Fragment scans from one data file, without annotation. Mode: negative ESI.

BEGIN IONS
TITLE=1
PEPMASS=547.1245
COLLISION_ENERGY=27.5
59.012 34
93.033 26
117.033 140
119.049 49
145.029 999
146.032 50
149.024 16
163.039 33
175.039 14
311.092 75
401.087 17
END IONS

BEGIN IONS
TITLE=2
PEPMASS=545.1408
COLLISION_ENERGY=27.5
68.994 160
96.959 999
112.984 188
137.023 118
151.003 215
162.019 147
177.018 127
178.014 113
178.998 147
194.045 121
221.056 125
247.036 204
255.030 209
284.031 127
285.040 224
300.027 156
301.035 256
381.073 248
394.078 126
431.098 157
447.093 250
545.142 456
END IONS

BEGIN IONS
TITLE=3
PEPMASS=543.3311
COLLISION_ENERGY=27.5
59.013 523
61.987 191
71.012 215
89.023 100
96.959 93
101.023 150
151.002 87
209.119 74
211.134 86
243.030 112
255.030 69
270.016 115
271.024 310
298.011 70
299.020 680
300.027 249
397.094 92
445.078 78
446.087 407
447.085 73
507.354 313
543.333 999
END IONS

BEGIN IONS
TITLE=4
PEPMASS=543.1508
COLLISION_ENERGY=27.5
63.023 66
65.002 68
83.012 73
96.959 78
107.013 173
124.016 49
125.023 154
151.003 560
152.011 129
153.019 36
169.013 156
178.998 999
215.071 188
217.087 44
253.050 42
271.061 77
299.092 79
353.067 72
361.072 45
379.081 78
397.093 186
543.150 457
END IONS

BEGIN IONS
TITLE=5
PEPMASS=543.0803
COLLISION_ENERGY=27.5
78.958 20
79.956 33
96.959 999
241.050 20
269.046 15
298.048 31
299.055 35
353.066 19
445.114 61
END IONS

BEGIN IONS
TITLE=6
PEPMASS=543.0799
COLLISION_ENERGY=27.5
78.958 19
79.956 29
96.959 999
241.050 14
269.045 26
298.048 23
299.056 32
445.114 57
END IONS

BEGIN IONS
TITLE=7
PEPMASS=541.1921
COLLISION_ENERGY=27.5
59.012 628
71.012 115
73.028 36
83.013 20
85.028 48
89.023 43
98.955 20
101.023 108
107.013 22
113.023 45
119.034 25
123.008 89
125.023 120
140.010 24
151.002 50
169.013 119
389.182 562
390.185 58
481.171 105
482.174 19
523.182 46
541.192 999
END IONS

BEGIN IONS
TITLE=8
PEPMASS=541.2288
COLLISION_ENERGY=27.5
59.013 52
71.013 36
85.028 13
89.023 18
95.012 20
101.023 21
107.013 32
111.008 23
113.023 14
123.008 135
125.023 165
136.987 14
139.002 53
140.010 29
141.018 21
151.003 91
168.006 44
169.013 236
211.024 72
271.046 63
313.057 19
541.229 999
END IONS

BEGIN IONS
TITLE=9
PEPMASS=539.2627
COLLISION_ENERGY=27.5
59.013 65
78.958 415
96.968 35
99.080 33
113.096 28
129.091 55
152.995 545
171.005 37
171.101 38
181.122 45
193.123 32
195.139 29
197.117 89
199.134 56
211.133 157
217.002 60
227.031 48
293.212 130
311.222 519
312.226 54
374.991 33
539.262 999
END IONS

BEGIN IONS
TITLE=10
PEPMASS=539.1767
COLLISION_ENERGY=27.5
59.012 809
71.012 150
85.028 35
89.023 119
101.023 82
107.013 46
113.023 53
119.034 40
123.008 105
125.023 206
139.002 28
151.002 46
163.112 49
168.005 39
169.013 164
207.102 102
211.024 86
271.046 51
387.166 440
388.169 45
479.154 64
539.176 999
END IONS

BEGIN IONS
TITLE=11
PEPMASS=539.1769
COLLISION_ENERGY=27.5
59.013 528
71.012 98
89.023 98
101.023 72
107.013 33
113.023 46
119.034 44
123.008 46
125.023 115
163.112 313
164.115 20
165.055 24
168.005 25
169.013 127
195.065 19
211.024 76
271.046 66
387.166 577
388.170 51
479.156 23
521.166 42
539.177 999
END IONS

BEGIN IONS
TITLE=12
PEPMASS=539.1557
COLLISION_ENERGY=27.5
59.013 78
109.028 129
123.044 71
125.023 755
137.023 77
145.029 49
151.039 55
163.061 48
169.013 999
179.034 45
193.013 47
203.071 86
205.050 65
211.133 83
245.082 107
271.062 45
289.071 386
343.119 61
369.134 65
387.145 520
441.082 53
539.154 46
END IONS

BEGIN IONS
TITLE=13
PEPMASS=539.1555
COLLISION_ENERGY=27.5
59.012 52
61.987 433
97.028 48
109.028 156
123.044 63
125.023 725
137.023 84
145.028 47
151.039 62
169.013 999
179.034 44
193.014 50
203.071 90
205.050 73
245.082 124
271.061 65
289.072 430
343.118 50
369.133 55
387.145 509
441.083 45
539.154 59
END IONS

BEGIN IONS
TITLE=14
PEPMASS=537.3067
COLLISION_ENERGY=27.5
59.013 999
133.029 26
144.876 13
171.102 98
175.039 41
200.116 15
211.132 35
233.154 33
249.150 31
290.149 14
459.275 118
463.271 23
477.285 84
478.286 15
537.304 51
END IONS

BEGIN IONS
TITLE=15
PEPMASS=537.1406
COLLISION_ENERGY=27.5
59.012 46
71.013 39
89.023 43
123.008 51
124.016 34
125.023 679
137.023 118
164.011 108
165.019 62
166.998 34
168.006 40
169.013 999
170.017 36
203.070 36
211.024 36
221.081 41
265.072 82
271.042 37
289.072 77
313.057 56
367.118 67
385.128 66
END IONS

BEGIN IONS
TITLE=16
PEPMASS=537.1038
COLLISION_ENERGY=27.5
59.013 31
67.017 30
71.012 33
93.033 303
95.012 36
123.008 514
125.023 41
135.044 131
139.003 84
141.018 89
147.044 34
149.060 98
151.003 657
165.055 243
169.013 46
175.039 53
299.056 33
301.072 145
317.066 999
318.070 65
371.040 32
389.051 63
END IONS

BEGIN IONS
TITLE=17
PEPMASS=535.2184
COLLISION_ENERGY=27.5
59.012 762
71.013 246
72.992 80
73.028 99
85.028 183
89.023 244
101.023 222
103.039 205
119.034 102
163.060 81
173.060 62
175.039 84
187.039 97
205.050 110
220.073 96
235.097 96
311.093 120
326.115 89
341.140 81
371.150 999
372.152 125
535.216 179
END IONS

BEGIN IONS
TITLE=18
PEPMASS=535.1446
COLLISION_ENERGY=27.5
59.012 59
72.992 398
88.987 404
93.033 184
107.049 74
117.033 103
119.049 96
123.007 100
135.044 64
145.028 430
151.003 272
155.034 73
163.039 83
165.055 257
179.034 93
193.050 112
227.071 202
255.051 229
279.087 231
307.082 179
503.119 58
535.147 999
END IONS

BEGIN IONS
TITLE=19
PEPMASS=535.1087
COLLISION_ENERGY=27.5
59.012 24
60.992 142
71.013 14
72.992 42
88.987 999
89.023 11
119.049 10
123.008 25
125.024 24
139.003 13
145.029 18
151.002 18
163.039 10
169.013 21
192.042 11
209.118 16
258.054 16
269.045 11
299.055 12
388.953 26
503.120 68
END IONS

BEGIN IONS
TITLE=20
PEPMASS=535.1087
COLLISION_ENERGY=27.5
59.012 24
60.992 142
71.013 14
72.992 42
88.987 999
89.023 11
119.049 10
123.008 25
125.024 24
139.003 13
145.029 18
151.002 18
163.039 10
169.013 21
192.042 11
209.118 16
258.054 16
269.045 11
299.055 12
388.953 26
503.120 68
END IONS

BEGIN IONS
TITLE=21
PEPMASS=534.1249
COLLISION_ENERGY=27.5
72.992 179
107.013 134
119.049 129
121.028 107
123.007 212
125.023 701
135.044 144
151.003 109
158.060 244
169.013 934
202.050 126
208.024 121
211.023 138
220.062 169
271.046 201
313.056 410
382.115 212
435.092 145
449.109 131
472.129 157
516.116 182
534.124 999
END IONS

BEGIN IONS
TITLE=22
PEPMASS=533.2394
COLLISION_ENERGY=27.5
57.033 29
59.013 41
71.013 37
85.028 18
87.007 24
89.023 16
101.023 26
113.023 11
117.033 273
118.037 11
119.049 128
125.023 27
137.096 18
145.029 999
146.032 45
163.039 202
164.043 11
169.013 17
195.138 16
225.149 57
307.082 133
533.239 478
END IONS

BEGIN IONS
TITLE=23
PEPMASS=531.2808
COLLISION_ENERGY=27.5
59.012 545
71.012 999
73.028 246
83.013 96
85.028 260
89.023 838
97.028 112
99.007 244
101.023 410
113.023 245
115.039 90
125.023 388
131.034 119
145.028 195
149.045 171
161.045 242
191.055 125
219.175 90
233.066 423
237.185 155
293.088 651
531.281 928
END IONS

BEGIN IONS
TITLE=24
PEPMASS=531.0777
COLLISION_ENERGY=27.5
60.992 163
66.008 23
88.987 955
97.028 24
109.028 65
123.044 25
125.023 526
137.024 58
149.023 28
151.039 36
166.998 24
169.013 999
193.014 42
203.071 29
205.051 25
245.081 56
271.062 49
289.072 356
290.076 23
303.050 26
441.082 315
442.085 41
END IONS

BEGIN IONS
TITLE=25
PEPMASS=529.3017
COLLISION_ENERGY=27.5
59.012 84
71.013 60
73.028 11
85.028 13
87.007 11
89.023 57
101.023 64
113.023 30
119.034 16
161.044 35
179.055 14
179.143 11
195.138 95
196.143 10
223.133 63
253.093 297
256.131 13
275.201 52
293.212 999
294.215 87
END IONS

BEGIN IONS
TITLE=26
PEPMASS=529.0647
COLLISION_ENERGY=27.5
69.952 14
78.958 14
79.956 28
96.959 999
227.034 13
255.029 25
284.033 37
285.040 31
431.097 51
END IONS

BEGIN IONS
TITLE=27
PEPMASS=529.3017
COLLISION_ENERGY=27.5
59.013 74
61.987 11
71.012 61
78.957 11
85.028 12
89.023 50
101.023 67
113.023 36
119.034 18
161.045 29
179.055 15
195.138 88
223.133 58
253.092 301
256.131 14
275.201 47
293.212 999
294.215 79
447.135 42
END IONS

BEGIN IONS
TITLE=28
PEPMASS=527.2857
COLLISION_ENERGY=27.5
57.033 32
59.013 153
71.012 213
72.992 66
75.007 239
85.028 254
87.007 77
89.023 38
95.013 49
99.008 116
113.023 333
115.003 41
117.018 34
129.018 27
175.024 37
231.051 32
249.061 272
267.073 29
277.217 892
278.221 80
509.275 35
527.286 999
END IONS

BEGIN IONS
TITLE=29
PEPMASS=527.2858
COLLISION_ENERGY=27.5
57.033 42
59.012 181
71.012 246
72.992 63
75.007 227
85.028 307
87.007 85
89.023 59
95.013 69
99.007 118
103.003 39
113.023 402
115.003 30
117.018 40
175.024 53
205.071 29
249.061 97
267.072 99
277.217 664
278.221 55
509.274 30
527.286 999
END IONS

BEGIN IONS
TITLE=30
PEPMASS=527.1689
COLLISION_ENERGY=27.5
57.033 139
59.012 456
71.013 225
83.013 97
89.023 120
101.023 103
109.028 139
119.049 96
123.044 101
125.023 999
137.023 470
145.028 246
151.039 97
159.044 115
169.013 106
187.040 90
227.070 106
253.049 92
271.061 535
289.072 591
291.196 114
377.198 103
END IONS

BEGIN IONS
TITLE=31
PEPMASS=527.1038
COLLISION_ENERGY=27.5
71.012 74
78.958 93
107.013 102
107.049 73
121.028 399
123.008 183
123.044 117
125.023 660
135.044 92
139.002 86
151.003 97
151.039 497
166.998 93
168.005 79
169.013 999
177.018 134
211.024 95
271.045 117
313.056 932
314.060 67
435.093 368
465.103 151
END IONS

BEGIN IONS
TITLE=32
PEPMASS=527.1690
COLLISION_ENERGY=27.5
57.033 113
59.013 108
61.987 152
71.013 107
83.013 80
93.033 75
109.028 153
123.044 79
125.023 999
137.023 597
145.028 273
149.023 131
159.044 81
187.040 127
203.071 150
245.081 107
253.052 106
271.061 517
281.082 186
289.072 585
291.198 134
311.128 249
END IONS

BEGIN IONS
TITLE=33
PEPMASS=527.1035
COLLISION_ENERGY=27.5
71.012 52
72.992 53
107.013 103
107.049 75
111.008 42
121.028 361
123.007 163
123.044 95
125.023 583
135.044 48
139.003 68
151.003 90
151.039 394
166.997 83
168.005 66
169.013 825
211.025 59
271.045 119
313.056 999
314.060 66
435.093 414
465.103 155
END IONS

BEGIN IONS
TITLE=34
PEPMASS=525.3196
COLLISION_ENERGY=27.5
59.012 507
71.013 271
74.054 174
177.834 195
190.882 241
202.790 175
217.004 245
297.241 301
525.325 999
END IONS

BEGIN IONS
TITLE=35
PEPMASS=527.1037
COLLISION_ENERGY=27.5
72.992 233
75.993 74
109.028 93
123.044 304
165.054 152
181.050 161
187.830 72
255.050 469
256.303 77
271.046 999
271.929 81
279.336 81
418.128 70
520.516 81
END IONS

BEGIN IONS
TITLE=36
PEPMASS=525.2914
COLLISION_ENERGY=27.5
55.017 28
57.033 36
59.012 628
61.987 29
71.012 416
72.992 27
73.028 194
83.013 147
85.028 210
87.008 30
89.023 49
99.008 72
101.023 471
113.023 153
125.023 29
159.029 29
161.044 141
289.180 65
319.212 803
320.216 68
465.270 999
466.273 135
END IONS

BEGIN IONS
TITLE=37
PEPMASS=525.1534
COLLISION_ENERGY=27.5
59.012 999
61.987 298
71.013 428
75.007 214
81.907 159
101.023 281
110.964 162
113.023 163
119.049 617
126.095 154
161.044 170
197.965 173
288.109 159
319.212 252
327.123 397
465.265 369
END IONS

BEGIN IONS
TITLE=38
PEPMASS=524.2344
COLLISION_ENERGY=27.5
59.012 123
61.017 12
61.987 999
71.013 59
73.028 28
75.007 44
85.028 14
89.023 36
101.023 59
102.027 14
103.039 12
119.034 15
125.023 14
157.050 14
163.060 52
164.064 24
165.065 26
206.074 13
217.108 32
287.223 40
288.226 50
464.250 16
END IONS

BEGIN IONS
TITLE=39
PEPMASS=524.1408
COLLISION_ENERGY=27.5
59.013 39
61.987 999
71.012 42
73.028 10
85.028 18
89.023 16
101.023 26
113.023 13
361.296 25
431.265 15
432.268 11
449.274 21
450.279 13
END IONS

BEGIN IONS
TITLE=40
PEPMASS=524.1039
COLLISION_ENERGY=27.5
59.012 142
61.987 206
71.013 157
83.049 45
85.028 55
89.023 80
101.023 82
113.023 39
119.034 35
121.028 52
161.045 26
165.018 110
193.013 44
257.045 54
269.045 146
285.040 297
314.043 736
315.051 721
316.054 45
361.295 52
461.109 999
462.111 145
END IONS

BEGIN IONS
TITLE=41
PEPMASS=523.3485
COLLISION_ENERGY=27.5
55.018 31
57.033 40
59.012 300
71.012 342
72.992 27
73.028 84
83.013 57
85.028 163
87.007 20
89.023 118
95.013 31
99.008 36
101.023 235
111.008 22
113.023 134
119.034 45
161.045 58
301.109 25
359.282 23
361.296 231
362.299 23
523.348 999
END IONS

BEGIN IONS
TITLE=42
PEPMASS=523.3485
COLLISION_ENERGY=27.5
57.033 45
59.013 313
71.013 345
73.028 97
83.013 58
85.028 163
89.023 128
95.013 38
99.007 30
101.023 248
113.023 122
119.034 57
123.008 102
125.023 108
151.003 65
161.044 65
169.013 126
314.044 37
315.050 28
361.296 234
461.109 47
523.347 999
END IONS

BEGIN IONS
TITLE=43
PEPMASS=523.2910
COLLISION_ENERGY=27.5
59.013 25
117.034 11
121.028 18
132.021 10
133.028 224
134.037 109
135.044 490
136.047 18
137.023 65
139.039 23
161.023 865
162.027 44
178.026 19
179.034 235
180.037 12
287.223 56
313.072 22
431.243 328
432.246 55
449.254 151
450.259 22
523.291 999
END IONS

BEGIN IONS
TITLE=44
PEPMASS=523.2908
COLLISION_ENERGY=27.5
59.013 30
71.013 12
89.023 16
117.033 17
121.028 10
133.028 221
134.036 110
135.044 452
136.047 20
137.023 63
139.039 19
161.023 856
162.027 41
178.026 23
179.034 207
287.223 74
363.253 13
431.243 346
432.248 48
449.254 155
450.259 27
523.291 999
END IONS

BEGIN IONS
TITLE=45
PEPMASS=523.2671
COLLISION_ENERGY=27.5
59.013 34
70.008 28
78.958 292
96.968 19
113.096 28
135.044 22
152.995 467
161.023 38
162.027 14
171.006 32
179.143 13
195.138 223
196.142 15
217.003 12
227.032 53
245.042 12
277.217 180
278.220 15
295.228 861
296.231 72
431.227 24
523.268 999
END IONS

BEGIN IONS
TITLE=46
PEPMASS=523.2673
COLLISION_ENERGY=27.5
59.012 38
78.958 279
96.968 23
113.096 38
133.029 11
135.044 30
136.048 9
152.995 439
161.023 30
162.027 20
171.006 31
179.142 15
195.138 233
196.142 11
227.032 47
245.043 24
277.217 187
278.220 16
295.228 888
296.231 90
431.223 27
523.268 999
END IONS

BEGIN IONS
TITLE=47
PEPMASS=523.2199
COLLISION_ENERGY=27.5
59.012 286
71.013 300
72.992 49
85.028 93
88.987 201
89.023 185
101.023 181
109.028 60
113.023 90
119.034 73
121.028 122
122.036 93
147.044 72
165.055 232
179.071 72
300.027 104
343.153 67
346.142 90
361.166 956
362.169 94
433.077 118
523.218 999
END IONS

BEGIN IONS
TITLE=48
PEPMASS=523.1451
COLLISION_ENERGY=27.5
59.012 54
61.987 73
71.012 41
81.033 48
87.044 44
107.013 43
109.028 45
125.023 449
125.060 47
151.002 40
153.019 45
165.091 340
169.013 393
209.081 713
210.085 39
211.024 75
233.081 51
271.045 44
289.073 50
313.056 181
387.146 55
523.145 999
END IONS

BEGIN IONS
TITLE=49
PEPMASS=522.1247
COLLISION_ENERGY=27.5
59.012 360
61.987 999
71.012 172
73.028 57
85.028 45
89.023 144
101.023 199
103.039 57
113.023 49
119.034 65
131.034 29
143.034 50
163.060 189
164.064 26
205.071 79
255.066 74
283.061 57
312.064 106
313.071 78
459.130 212
461.239 53
462.242 69
END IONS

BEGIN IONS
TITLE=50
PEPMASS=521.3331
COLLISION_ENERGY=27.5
57.033 46
59.012 323
71.013 449
72.992 44
73.028 109
83.013 70
85.028 202
87.007 30
87.044 31
89.023 174
95.013 36
99.008 46
101.023 283
113.023 165
119.034 85
125.023 36
161.045 73
201.149 31
359.280 458
360.284 49
503.120 39
521.333 999
END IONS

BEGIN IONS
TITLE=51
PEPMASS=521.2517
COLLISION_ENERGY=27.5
59.012 26
78.958 351
96.968 29
125.023 26
135.044 26
152.995 495
161.023 30
169.013 47
171.005 52
171.102 16
179.034 16
179.143 15
195.138 132
223.133 82
227.032 58
255.029 13
275.202 45
293.212 659
294.215 71
369.134 30
429.214 15
521.252 999
END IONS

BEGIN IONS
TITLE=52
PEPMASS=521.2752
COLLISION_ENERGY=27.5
113.096 13
121.029 14
133.028 262
134.037 99
135.044 486
136.048 21
137.023 61
139.039 23
145.029 18
152.995 19
161.023 959
162.027 35
178.026 21
179.034 197
285.207 82
293.212 42
361.238 15
429.228 358
430.232 43
447.238 160
448.243 19
521.275 999
END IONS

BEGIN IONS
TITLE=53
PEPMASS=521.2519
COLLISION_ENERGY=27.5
57.033 45
59.012 30
78.958 252
96.969 36
113.096 211
133.028 160
134.036 64
135.044 295
137.023 40
152.995 406
161.023 613
167.106 37
179.034 131
179.107 41
195.139 30
227.032 36
285.207 45
293.212 999
294.215 98
429.228 216
430.229 28
447.239 111
END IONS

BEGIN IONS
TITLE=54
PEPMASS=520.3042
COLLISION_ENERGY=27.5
59.012 28
78.958 371
113.096 30
119.049 38
133.029 37
135.044 54
145.029 72
152.995 51
161.024 131
163.039 25
168.042 81
179.034 41
195.138 202
224.069 134
242.080 41
277.217 197
278.220 17
295.228 999
296.231 88
429.228 62
447.237 35
520.304 617
END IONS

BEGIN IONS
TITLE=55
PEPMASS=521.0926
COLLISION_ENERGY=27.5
59.012 12
60.992 136
69.990 33
88.987 999
89.990 12
99.008 10
151.003 20
284.032 12
431.097 12
503.122 16
END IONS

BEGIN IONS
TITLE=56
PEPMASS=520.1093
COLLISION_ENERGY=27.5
109.028 185
148.015 207
151.003 231
166.997 357
178.997 220
192.006 195
193.014 476
202.014 185
220.025 202
271.025 209
287.020 183
315.014 240
316.022 237
329.030 195
339.072 252
356.041 532
374.050 205
384.094 336
394.078 222
493.094 314
502.101 461
520.109 999
END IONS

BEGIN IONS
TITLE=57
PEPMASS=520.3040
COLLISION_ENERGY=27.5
59.012 24
78.958 82
113.096 27
135.044 10
152.995 15
161.024 28
168.042 23
179.034 11
179.143 12
195.138 155
196.142 12
224.069 16
242.079 39
277.217 135
278.221 17
295.228 999
296.231 97
429.228 11
520.303 199
END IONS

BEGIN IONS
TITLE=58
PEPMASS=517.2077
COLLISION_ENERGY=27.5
59.013 733
71.013 134
73.028 35
85.028 38
87.007 24
89.023 29
101.023 61
117.034 127
119.049 51
131.048 45
133.064 32
145.029 440
147.044 785
148.047 45
161.060 314
163.039 57
163.111 51
189.055 58
207.102 194
369.155 177
371.039 29
517.203 999
END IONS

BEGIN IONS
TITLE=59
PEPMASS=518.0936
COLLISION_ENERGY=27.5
69.932 71
107.013 51
123.008 49
125.023 288
139.003 25
140.011 17
151.002 36
159.031 125
160.039 999
161.043 52
168.005 19
169.013 414
170.016 23
313.056 116
322.094 53
379.215 16
388.880 17
474.104 874
475.106 91
518.092 130
END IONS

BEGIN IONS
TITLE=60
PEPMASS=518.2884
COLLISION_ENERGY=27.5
59.012 21
78.958 122
152.994 10
168.042 30
179.143 11
195.138 86
205.123 10
223.133 86
224.068 15
228.136 10
242.080 54
256.131 20
275.201 49
293.212 999
294.215 92
518.288 232
END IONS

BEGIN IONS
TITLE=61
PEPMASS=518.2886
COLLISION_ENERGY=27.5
59.012 47
61.987 11
78.958 443
99.924 19
152.995 61
167.107 13
168.042 75
179.143 13
195.138 111
205.124 18
223.134 104
224.069 151
228.138 10
242.079 52
256.131 16
275.201 37
293.212 999
294.217 70
449.218 11
518.289 650
END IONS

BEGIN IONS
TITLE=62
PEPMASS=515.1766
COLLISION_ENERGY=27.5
57.033 334
59.013 773
71.013 495
73.028 547
83.012 165
85.028 67
89.023 258
99.044 206
101.023 579
113.023 177
119.034 112
123.044 133
125.023 112
141.054 58
161.045 261
179.055 76
371.134 999
372.136 99
413.145 665
414.148 58
453.177 138
515.176 994
END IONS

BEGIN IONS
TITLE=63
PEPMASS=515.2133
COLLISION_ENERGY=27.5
59.012 999
69.033 19
71.013 45
71.049 38
121.028 41
177.091 10
221.081 134
237.077 10
291.089 12
299.021 10
381.119 71
END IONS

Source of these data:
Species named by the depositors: Cheniella glauca
Instrument: Q Exactive
Data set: Reference metabolome of Cheniella glauca, several tissues, redundant spectra removed
